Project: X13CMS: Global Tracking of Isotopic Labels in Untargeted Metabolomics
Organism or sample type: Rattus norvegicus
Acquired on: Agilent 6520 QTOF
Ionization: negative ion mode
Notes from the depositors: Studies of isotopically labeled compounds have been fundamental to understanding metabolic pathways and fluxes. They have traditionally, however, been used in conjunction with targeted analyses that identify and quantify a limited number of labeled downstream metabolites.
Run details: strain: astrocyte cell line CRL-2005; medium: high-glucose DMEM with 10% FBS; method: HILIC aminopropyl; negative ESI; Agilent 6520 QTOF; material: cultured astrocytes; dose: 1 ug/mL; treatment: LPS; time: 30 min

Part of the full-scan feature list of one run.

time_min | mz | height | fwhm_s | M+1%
17.00 | 1313.960 | 2.4e3 | 12 | -
17.00 | 1021.500 | 2.3e3 | 7 | -
17.00 | 1298.954 | 2.3e3 | 11 | -
17.02 | 1247.984 | 3.3e3 | 22 | -
17.02 | 918.048 | 2.7e3 | 22 | -
17.02 | 962.996 | 2.6e3 | 39 | -
17.02 | 402.029 | 2.3e3 | 10 | -
17.02 | 1273.965 | 2.3e3 | 18 | -
17.03 | 744.033 | 6.0e3 | 10 | -
17.03 | 926.479 | 3.7e3 | 119 | -
17.03 | 588.007 | 3.4e3 | 37 | -
17.03 | 857.501 | 2.5e3 | 15 | -
17.05 | 944.017 | 4.6e3 | 143 | -
17.05 | 1008.484 | 3.6e3 | 120 | 98
17.05 | 915.995 | 3.6e3 | 68 | -
17.05 | 509.985 | 3.0e3 | 12 | -
17.05 | 1225.980 | 2.9e3 | 14 | -
17.05 | 808.964 | 2.8e3 | 8 | -
17.05 | 1161.987 | 2.7e3 | 38 | -
17.05 | 997.473 | 2.3e3 | 8 | -
17.06 | 1049.984 | 3.8e3 | 141 | -
17.06 | 1026.008 | 3.4e3 | 38 | -
17.06 | 1090.985 | 3.3e3 | 119 | -
17.06 | 258.929 | 2.9e3 | 17 | -
17.06 | 745.018 | 2.8e3 | 16 | -
17.06 | 207.012 | 2.6e3 | 27 | -
17.06 | 1224.479 | 2.4e3 | 9 | -
17.06 | 1469.955 | 2.4e3 | 8 | -
17.06 | 1340.940 | 2.3e3 | 7 | -
17.06 | 899.499 | 2.2e3 | 14 | -
17.08 | 1126.004 | 2.9e3 | 18 | -
17.08 | 1358.960 | 2.8e3 | 20 | -
17.08 | 1218.951 | 2.6e3 | 15 | -
17.08 | 762.485 | 2.5e3 | 12 | -
17.08 | 887.483 | 2.4e3 | 22 | -
17.08 | 1154.501 | 2.4e3 | 7 | -
17.08 | 1054.954 | 2.3e3 | 6 | -
17.08 | 1354.953 | 2.3e3 | 11 | -
17.08 | 1114.503 | 2.2e3 | 9 | -
17.09 | 670.007 | 4.5e3 | 82 | -
17.09 | 844.476 | 3.4e3 | 100 | -
17.09 | 1002.999 | 3.0e3 | 9 | -
17.09 | 1364.943 | 3.0e3 | 48 | 86
17.09 | 506.007 | 2.9e3 | 41 | -
17.09 | 1117.961 | 2.7e3 | 19 | -
17.09 | 927.490 | 2.6e3 | 13 | -
17.09 | 1289.958 | 2.4e3 | 14 | -
17.11 | 1242.962 | 4.0e3 | 164 | -
17.11 | 926.973 | 3.4e3 | 126 | -
17.11 | 1433.951 | 2.4e3 | 17 | -
17.11 | 1324.450 | 2.3e3 | 13 | -
17.11 | 1445.939 | 2.3e3 | 22 | 115
17.11 | 757.985 | 2.3e3 | 13 | -
17.13 | 731.981 | 4.3e3 | 178 | -
17.13 | 509.981 | 3.7e3 | 31 | -
17.13 | 1195.982 | 3.1e3 | 14 | -
17.13 | 1022.010 | 3.1e3 | 17 | -
17.13 | 1389.961 | 2.3e3 | 6 | -
17.14 | 785.992 | 3.4e3 | 19 | -
17.14 | 238.024 | 3.3e3 | 42 | -
17.14 | 1284.954 | 2.4e3 | 18 | -
17.14 | 424.007 | 2.4e3 | 13 | -
17.14 | 702.994 | 2.3e3 | 6 | -
17.14 | 1136.946 | 2.3e3 | 7 | -
17.14 | 1510.951 | 2.3e3 | 8 | -
17.16 | 1048.972 | 5.1e3 | 177 | -
17.16 | 1240.960 | 4.1e3 | 139 | -
17.16 | 1288.976 | 3.1e3 | 15 | -
17.16 | 1406.940 | 2.9e3 | 46 | -
17.16 | 1269.970 | 2.8e3 | 63 | -
17.16 | 1236.972 | 2.4e3 | 13 | -
17.16 | 928.482 | 2.4e3 | 21 | -
17.16 | 1475.935 | 2.3e3 | 5 | -
17.17 | 126.004 | 4.6e3 | 68 | -
17.17 | 1282.957 | 3.6e3 | 112 | -
17.17 | 773.484 | 3.1e3 | 143 | -
17.17 | 1165.986 | 3.0e3 | 16 | -
17.17 | 897.982 | 3.0e3 | 22 | -
17.17 | 1458.954 | 2.5e3 | 16 | -
17.17 | 208.006 | 2.5e3 | 19 | -
17.17 | 890.955 | 2.4e3 | 9 | -
17.17 | 1107.975 | 2.4e3 | 15 | -
17.19 | 862.021 | 6.9e3 | 148 | -
17.19 | 1428.965 | 3.0e3 | 13 | -
17.19 | 591.024 | 2.8e3 | 64 | -
17.19 | 1183.482 | 2.5e3 | 11 | -
17.19 | 1043.512 | 2.4e3 | 12 | -
17.19 | 1339.959 | 2.2e3 | 6 | -
17.20 | 814.488 | 3.3e3 | 166 | -
17.20 | 1025.993 | 3.0e3 | 11 | -
17.20 | 1201.959 | 2.9e3 | 47 | -
17.20 | 1061.970 | 2.8e3 | 28 | -
17.20 | 1187.962 | 2.6e3 | 18 | -
17.20 | 1119.464 | 2.6e3 | 23 | -
17.20 | 1511.951 | 2.4e3 | 10 | -
17.22 | 755.995 | 6.5e3 | 165 | -
17.22 | 844.978 | 3.2e3 | 38 | -
17.22 | 1382.942 | 2.5e3 | 17 | -
17.22 | 1051.480 | 2.4e3 | 7 | -
17.22 | 1418.944 | 2.2e3 | 11 | -
